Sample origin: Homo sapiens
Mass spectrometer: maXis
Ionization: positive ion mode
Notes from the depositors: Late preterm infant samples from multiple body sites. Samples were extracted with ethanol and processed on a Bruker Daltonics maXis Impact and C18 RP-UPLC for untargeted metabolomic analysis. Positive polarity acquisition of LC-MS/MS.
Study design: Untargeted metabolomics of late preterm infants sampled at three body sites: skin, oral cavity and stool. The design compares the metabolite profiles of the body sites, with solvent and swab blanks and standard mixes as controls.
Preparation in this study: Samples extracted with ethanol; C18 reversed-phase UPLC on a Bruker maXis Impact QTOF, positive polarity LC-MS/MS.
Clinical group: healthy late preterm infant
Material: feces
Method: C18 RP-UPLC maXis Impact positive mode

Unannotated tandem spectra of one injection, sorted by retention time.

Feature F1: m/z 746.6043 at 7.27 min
85.107 9
89.065 39
113.140 7
117.097 10
133.093 100
177.122 52
183.221 6
221.151 15
265.181 8
271.279 7
315.308 8
729.575 22
730.577 7
746.605 55

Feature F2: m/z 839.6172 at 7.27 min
89.066 1
133.093 1
177.121 1
835.666 1
836.669 1
837.600 2
839.617 100

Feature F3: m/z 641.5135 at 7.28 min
71.090 8
85.106 14
89.064 65
133.092 100
177.121 49
221.147 9
261.232 9
339.236 15
357.248 32
375.259 14
451.251 9
639.429 51
639.514 9
639.915 21

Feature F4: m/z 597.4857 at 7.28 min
85.106 21
89.064 75
133.092 100
149.068 16
163.082 13
177.120 43
221.149 12
233.089 16
265.263 12
283.276 18
381.111 23
479.192 9
595.407 65
595.887 13

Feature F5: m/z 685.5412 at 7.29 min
85.106 15
89.064 59
99.121 6
113.137 7
117.096 6
127.154 6
131.077 7
133.092 100
134.096 9
177.120 54
221.149 12
682.436 10
683.456 36
683.944 14

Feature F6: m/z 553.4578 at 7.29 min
71.091 7
85.106 18
89.064 90
113.137 6
127.155 8
133.092 100
134.095 8
177.121 43
221.149 6
333.204 10
371.244 8
384.262 7
551.379 80
551.860 8

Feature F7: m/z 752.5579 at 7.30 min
749.483 2
752.557 100

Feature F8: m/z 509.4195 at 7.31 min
71.089 11
85.104 28
87.047 11
89.063 76
97.104 8
133.090 80
149.064 11
177.118 41
178.122 7
289.170 6
327.212 11
333.197 18
340.227 7
507.344 100

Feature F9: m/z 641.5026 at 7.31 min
85.104 17
87.046 5
89.062 61
113.137 8
117.095 7
127.152 7
133.090 100
177.117 43
221.145 9
357.243 10
375.251 7
459.293 6
639.411 21
639.906 10

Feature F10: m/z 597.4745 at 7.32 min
71.087 8
85.104 11
87.047 6
89.062 69
113.136 4
117.094 6
127.151 4
133.090 100
134.093 4
177.116 47
221.145 8
415.266 7
595.391 23
595.873 8

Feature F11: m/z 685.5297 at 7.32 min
71.090 9
85.104 7
89.062 38
113.136 6
117.093 8
127.151 6
133.090 100
134.093 6
177.117 46
183.215 8
221.143 7
682.425 10
683.439 21
683.929 11

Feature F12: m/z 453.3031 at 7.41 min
89.062 22
133.089 17
233.074 5
251.082 11
277.099 8
296.197 9
365.156 5
428.284 10
429.283 6
450.292 95
450.796 60
451.293 25
451.800 6
453.303 100

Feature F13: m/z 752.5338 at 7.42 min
751.531 100
752.535 37

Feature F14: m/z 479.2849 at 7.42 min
89.061 7
133.088 8
137.002 48
191.013 17
193.065 5
200.997 11
219.009 100
220.012 7
237.020 12
275.073 8
283.181 4
293.084 9
349.146 8

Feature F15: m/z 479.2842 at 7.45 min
89.062 12
133.088 17
137.002 40
177.116 6
191.014 16
200.999 10
219.009 100
220.010 7
237.020 9
275.073 6
283.179 9
293.083 8
349.149 5
477.325 8

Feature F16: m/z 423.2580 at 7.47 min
134.986 10
152.997 43
162.982 32
180.993 100
181.996 5
199.003 16
237.056 5

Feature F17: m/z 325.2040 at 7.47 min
105.035 5
149.050 3
179.006 5
197.014 5
215.025 4
249.044 4
269.140 21
325.205 100

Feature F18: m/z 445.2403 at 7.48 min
179.071 15
259.039 12
315.102 15
333.113 10
389.176 21
443.342 100
445.240 49

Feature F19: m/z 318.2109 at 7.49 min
105.035 23
106.039 14
149.062 47
150.065 46
161.066 14
163.031 13
181.039 14
183.082 12
207.056 30
233.074 21
251.084 51
277.100 30
296.200 12
318.211 100

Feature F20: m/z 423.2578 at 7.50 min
134.986 12
152.997 49
162.982 36
180.993 100
181.996 5
199.003 15
237.056 4

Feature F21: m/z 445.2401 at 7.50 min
179.071 10
259.038 10
315.102 11
333.113 8
389.177 15
443.342 100
445.240 33

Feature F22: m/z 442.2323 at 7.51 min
152.997 10
162.982 10
177.032 16
179.071 69
180.992 41
217.977 11
259.039 58
277.050 11
287.108 15
315.102 70
333.113 43
343.170 20
371.166 14
389.177 100

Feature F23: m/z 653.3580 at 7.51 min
89.062 27
133.088 34
217.977 21
246.009 45
274.041 68
302.073 100
330.106 90
337.110 93
358.136 72
386.169 73
414.200 44
442.230 51
442.730 29
445.239 62

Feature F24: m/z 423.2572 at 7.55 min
134.987 11
152.997 51
162.982 35
180.992 100
181.996 5
199.004 17

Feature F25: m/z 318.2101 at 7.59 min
105.035 27
149.062 50
150.066 58
161.068 19
163.029 14
181.040 17
183.081 22
205.095 14
207.058 36
233.071 13
251.083 45
277.100 29
296.198 14
318.210 100

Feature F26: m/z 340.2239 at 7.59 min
105.035 100
139.053 7
163.030 8
163.078 85
181.040 9
205.096 8
207.056 18
233.074 10
249.119 11
251.084 27
277.097 20
321.124 9
338.113 16
340.225 70

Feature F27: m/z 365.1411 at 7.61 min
119.071 5
162.980 7
207.066 6
243.105 9
362.247 5
362.740 16
365.141 100

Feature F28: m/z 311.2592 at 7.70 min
105.034 31
149.062 100
311.261 15

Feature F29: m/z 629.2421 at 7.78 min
89.062 4
133.087 9
177.117 3
189.015 2
261.113 30
262.111 3
287.091 4
409.131 33
410.134 7
507.208 13
508.212 4
611.488 3
627.399 3
629.243 100

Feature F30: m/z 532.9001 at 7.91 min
87.044 6
99.081 6
115.076 6
117.093 13
175.137 5
233.182 6
530.381 7
531.308 6
531.394 100

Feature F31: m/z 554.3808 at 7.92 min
117.091 2
133.086 2
175.133 2
177.114 1
232.130 1
313.198 1
389.248 1
447.298 2
505.343 1
551.374 5
551.651 1
551.868 3
552.365 1
554.380 100

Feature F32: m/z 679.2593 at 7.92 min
337.109 46
338.112 9
365.140 100
366.144 20
677.488 47

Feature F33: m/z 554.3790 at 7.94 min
117.096 3
133.086 2
175.136 2
177.114 2
331.208 1
389.256 2
390.263 2
447.301 2
505.337 1
551.373 4
551.638 1
551.886 2
552.372 3
554.380 100

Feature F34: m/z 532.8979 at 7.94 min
87.045 17
99.083 10
108.088 5
115.075 11
117.092 21
157.126 6
175.135 7
530.377 13
531.286 5
531.392 100

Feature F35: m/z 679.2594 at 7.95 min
337.109 48
338.113 8
365.140 100
366.144 22
677.491 40

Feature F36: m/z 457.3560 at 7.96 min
109.102 2
149.061 4
163.033 2
175.107 3
245.226 2
313.206 2
331.220 8
349.233 2
411.328 3
421.349 2
422.356 2
439.362 3
455.336 16
457.354 100

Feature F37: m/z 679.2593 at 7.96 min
337.108 46
338.110 12
365.140 100
366.143 22
677.486 24

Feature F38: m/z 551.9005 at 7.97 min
108.013 7
117.093 8
133.086 7
313.202 7
337.111 7
389.258 11
505.341 10
549.285 8
549.384 100
550.388 46

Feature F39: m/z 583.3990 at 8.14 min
81.032 1
117.092 2
175.135 3
233.179 1
267.160 1
331.212 2
447.297 1
505.338 1
561.365 1
580.394 2
580.889 2
581.302 2
581.402 1
583.400 100

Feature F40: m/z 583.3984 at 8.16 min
117.093 3
175.133 2
233.182 1
267.159 2
313.203 1
331.209 1
389.260 1
447.299 2
505.335 2
580.390 3
580.886 2
581.297 1
581.391 1
583.399 100

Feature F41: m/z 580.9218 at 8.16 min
115.076 40
117.092 100
157.104 30
175.135 93
186.127 39
233.174 30
255.156 30
267.159 44
285.012 32
355.073 50
389.252 61
447.298 68
505.335 64
563.384 36

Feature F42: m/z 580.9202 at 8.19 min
117.091 100
157.123 24
175.134 95
186.127 21
233.177 43
261.149 20
267.162 24
313.203 45
331.211 35
337.108 26
389.254 54
447.297 77
505.338 62
563.388 23

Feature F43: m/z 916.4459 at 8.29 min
355.073 13
356.073 5
601.317 100
602.320 29
603.321 6

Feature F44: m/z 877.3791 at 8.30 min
89.060 1
133.087 2
147.049 2
285.009 1
355.074 7
356.074 8
357.071 12
358.070 5
359.074 2
375.091 1
874.429 2
875.429 1
875.498 1
877.380 100

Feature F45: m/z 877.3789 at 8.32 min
89.062 2
133.085 2
147.046 2
177.114 1
337.109 1
355.072 5
356.075 9
357.070 12
358.072 4
359.059 1
873.563 1
874.405 1
875.498 2
877.378 100

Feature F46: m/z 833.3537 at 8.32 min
89.061 1
133.087 2
147.047 2
177.115 1
184.074 1
285.013 1
355.074 6
356.073 6
357.070 11
358.072 4
359.065 2
375.084 1
831.406 1
833.352 100

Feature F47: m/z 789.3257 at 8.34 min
145.071 1
147.049 2
184.076 2
285.011 1
287.010 1
337.108 2
355.075 4
356.071 7
357.071 12
358.073 3
375.081 1
445.236 1
605.544 1
789.326 100

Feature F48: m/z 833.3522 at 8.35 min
133.085 3
147.047 5
177.114 2
184.075 4
221.143 1
286.013 2
337.112 2
355.073 6
356.074 11
357.069 15
358.068 5
829.540 2
831.481 2
833.354 100

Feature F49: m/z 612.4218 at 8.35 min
117.093 5
175.135 2
180.989 4
199.005 1
233.177 1
269.136 1
283.264 2
315.100 2
331.219 1
389.255 2
609.348 2
609.419 2
610.410 1
612.420 100

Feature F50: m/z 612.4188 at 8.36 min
81.034 1
117.092 2
175.134 2
180.990 3
259.040 1
269.139 3
283.265 1
315.098 2
371.243 1
389.253 1
447.293 1
505.339 1
609.409 3
612.420 100

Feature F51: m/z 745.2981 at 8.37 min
89.061 1
133.088 1
147.049 1
191.072 1
285.011 1
287.011 1
337.109 1
355.073 1
356.073 4
357.027 1
357.070 9
358.071 2
359.070 1
745.299 100

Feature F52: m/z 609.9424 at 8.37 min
117.092 100
175.135 81
180.989 59
233.177 55
283.268 60
291.217 23
313.198 44
331.212 29
337.106 23
389.253 72
447.295 59
505.339 47
563.375 32
607.423 25

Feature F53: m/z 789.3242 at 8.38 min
89.062 1
147.049 3
184.076 5
287.010 1
337.104 4
355.075 4
356.076 7
357.069 10
358.073 4
445.236 2
785.490 2
786.381 1
787.482 2
789.325 100

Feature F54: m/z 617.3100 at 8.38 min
179.069 16
259.036 15
269.137 28
275.032 9
315.099 30
389.173 13
455.992 7
477.991 15
540.007 32
558.019 12
561.246 12
613.923 23
614.429 11
617.312 100

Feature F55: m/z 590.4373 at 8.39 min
79.066 10
87.045 50
99.081 24
108.087 24
115.077 20
117.092 76
137.110 10
157.122 24
175.134 36
233.177 16
234.178 9
397.225 12
587.417 100
588.419 57

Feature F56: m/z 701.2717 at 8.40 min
147.047 1
184.074 2
286.014 1
287.006 1
355.071 1
356.075 1
357.071 5
358.068 1
365.143 1
699.398 1
699.485 1
701.272 100

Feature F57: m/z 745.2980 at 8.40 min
89.060 2
133.088 2
337.109 2
355.073 2
356.074 5
357.070 9
358.073 4
359.066 2
743.411 2
743.515 2
745.298 100

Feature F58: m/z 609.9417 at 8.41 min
99.081 21
117.092 100
157.103 24
157.123 22
175.136 74
180.990 31
186.124 42
233.178 29
313.202 43
331.214 51
389.254 56
447.291 66
505.340 54
563.385 27

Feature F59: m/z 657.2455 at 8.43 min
147.046 1
337.106 2
338.110 2
339.116 2
340.117 1
357.069 2
358.076 1
654.424 1
655.450 2
657.246 100

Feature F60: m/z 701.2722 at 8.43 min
184.075 5
337.106 3
356.072 3
357.069 7
365.134 2
407.064 3
699.443 3
701.273 100

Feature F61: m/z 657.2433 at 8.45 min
337.106 8
338.110 9
339.116 11
357.072 6
654.342 3
655.419 5
657.246 100

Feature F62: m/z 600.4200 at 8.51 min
97.066 14
115.076 100
117.089 13
173.119 9
253.142 8
311.184 22
315.100 18
365.138 18
369.226 13
387.241 16
445.274 15
499.254 10
503.327 11
545.254 8

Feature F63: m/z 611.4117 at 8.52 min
115.075 7
175.134 2
185.115 2
309.281 39
310.285 10
311.287 2
337.108 2
387.239 2
561.365 2
563.380 2
608.413 2
609.353 3
609.414 2
611.411 100

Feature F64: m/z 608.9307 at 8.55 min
115.075 31
117.093 7
175.133 8
309.279 100
310.285 27
311.286 6
337.101 6
387.241 6
445.279 9
447.301 11
505.333 8
605.403 7
606.422 6
607.414 6

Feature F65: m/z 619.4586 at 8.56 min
108.088 6
117.091 23
175.134 12
331.958 11
337.110 7
393.972 14
413.976 12
415.978 14
455.992 11
475.996 16
477.993 37
540.010 100
541.017 10
558.017 31

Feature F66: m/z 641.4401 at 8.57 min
117.093 4
175.134 3
233.173 2
313.200 1
325.199 2
331.220 1
337.107 2
389.256 1
447.295 2
505.337 1
638.419 1
638.926 1
639.436 2
641.439 100

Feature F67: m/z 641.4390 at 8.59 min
117.092 3
175.134 3
186.126 1
233.178 1
325.202 2
331.208 1
337.107 2
371.240 1
389.256 3
447.296 2
505.337 2
563.382 1
638.427 1
641.440 100

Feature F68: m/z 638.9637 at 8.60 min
117.092 100
157.107 27
175.134 66
186.124 17
233.177 31
313.202 25
325.203 30
331.212 30
337.109 21
389.253 24
447.293 40
505.331 31
563.385 30
621.427 23

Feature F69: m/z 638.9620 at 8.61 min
99.081 30
117.091 100
175.134 73
186.127 27
233.174 29
313.199 25
325.198 35
331.209 35
337.107 40
389.255 45
447.296 68
505.336 44
563.378 57
621.420 27

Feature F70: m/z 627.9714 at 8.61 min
87.045 17
99.080 20
108.087 33
117.092 100
175.133 74
233.177 40
313.200 26
331.210 19
371.242 18
389.253 65
447.296 50
505.337 52
563.379 44
621.420 34

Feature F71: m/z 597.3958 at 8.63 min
87.045 8
115.075 3
117.090 3
337.108 3
505.344 2
563.381 2
574.398 6
594.390 2
595.323 3
595.369 3
597.394 100

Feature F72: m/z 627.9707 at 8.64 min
99.081 32
108.087 21
115.076 24
117.092 100
157.121 23
175.134 72
233.177 28
313.203 30
389.252 68
447.298 60
448.301 25
505.335 58
563.382 40
621.423 38

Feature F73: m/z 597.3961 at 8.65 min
87.045 5
297.272 3
337.102 3
365.137 5
447.288 3
574.390 3
574.897 4
575.390 3
597.393 100

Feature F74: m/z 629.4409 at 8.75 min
115.076 100
117.091 13
156.097 12
173.119 17
231.163 12
233.174 16
311.182 13
369.222 12
387.239 31
389.255 11
445.278 20
503.326 11
626.413 12
626.916 17

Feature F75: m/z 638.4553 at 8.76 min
115.076 100
173.116 19
185.114 18
325.203 43
337.109 65
338.107 17
365.137 18
387.246 30
389.251 23
427.266 17
447.299 28
563.385 20
590.382 24
621.432 20

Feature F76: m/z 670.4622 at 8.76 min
99.082 1
117.092 5
131.072 1
175.133 4
186.128 1
255.158 1
283.265 1
325.201 2
337.107 3
447.298 2
505.335 2
563.397 2
667.458 2
670.461 100

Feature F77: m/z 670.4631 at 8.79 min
99.082 1
117.092 4
157.128 1
175.135 3
233.176 2
313.198 1
331.212 1
337.107 1
389.256 2
447.296 2
505.336 3
563.380 2
621.423 2
670.463 100

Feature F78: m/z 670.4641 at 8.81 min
99.081 1
117.092 3
157.105 1
157.122 1
175.135 4
186.125 2
233.178 1
331.210 1
389.251 3
447.295 3
505.342 3
563.384 3
621.421 2
670.464 100

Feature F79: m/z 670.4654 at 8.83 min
117.092 4
157.106 1
175.135 3
186.125 2
233.175 2
313.201 2
331.212 2
371.246 1
389.253 2
447.299 3
505.343 2
563.382 2
621.423 2
670.466 100

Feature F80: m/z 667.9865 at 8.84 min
115.077 24
117.093 100
157.105 27
175.134 73
186.128 23
233.176 56
313.201 24
389.254 38
447.297 50
505.339 49
523.480 36
524.480 38
563.380 36
621.425 52

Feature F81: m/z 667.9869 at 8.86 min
115.077 25
117.092 100
157.105 23
175.135 65
186.127 27
233.176 32
331.214 31
389.256 76
447.296 75
505.341 47
523.480 50
524.484 31
563.382 40
621.426 32

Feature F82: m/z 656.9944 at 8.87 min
115.076 55
117.092 100
157.125 27
175.134 71
233.177 38
313.201 31
331.213 27
338.115 27
339.117 29
389.256 54
447.298 63
505.339 72
563.381 64
621.424 34

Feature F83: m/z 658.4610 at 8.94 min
97.066 16
115.076 100
117.090 21
156.097 15
157.122 16
173.117 17
175.134 19
311.186 19
329.194 20
387.239 26
445.276 25
619.405 14
655.435 38
655.937 19

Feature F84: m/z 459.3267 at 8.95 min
149.060 8
459.326 100

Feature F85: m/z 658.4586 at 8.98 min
115.075 46
117.093 8
173.119 9
175.132 6
309.281 8
387.239 7
445.279 10
447.291 6
632.430 6
632.932 6
655.434 100
655.937 71
656.440 33
656.944 11

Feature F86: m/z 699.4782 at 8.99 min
117.091 4
175.132 4
184.073 69
389.247 3
447.292 4
699.478 100

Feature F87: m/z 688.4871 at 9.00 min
115.076 18
117.091 100
157.120 16
175.133 87
233.175 44
291.219 15
313.197 25
331.208 25
389.249 57
447.294 46
505.334 47
563.375 38
621.419 30
679.464 37

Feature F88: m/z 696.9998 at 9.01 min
99.080 25
117.091 100
157.104 38
175.132 77
186.125 46
233.176 46
313.200 29
331.208 38
389.251 73
447.293 84
505.335 50
563.373 40
621.423 48
679.456 48

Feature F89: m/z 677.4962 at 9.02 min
87.044 5
108.086 6
117.091 9
157.122 5
175.132 8
337.104 49
338.108 7
365.136 100
366.141 19

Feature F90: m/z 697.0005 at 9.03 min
115.075 28
117.091 100
157.104 38
175.133 73
186.122 54
233.175 67
313.200 40
331.207 33
389.251 52
447.292 63
505.335 61
563.378 55
621.420 34
679.462 48

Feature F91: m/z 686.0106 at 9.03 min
115.076 30
117.090 100
157.103 28
157.121 33
175.133 78
233.175 35
313.201 35
331.210 25
389.250 68
447.292 75
505.336 90
563.377 47
621.419 42
679.460 40
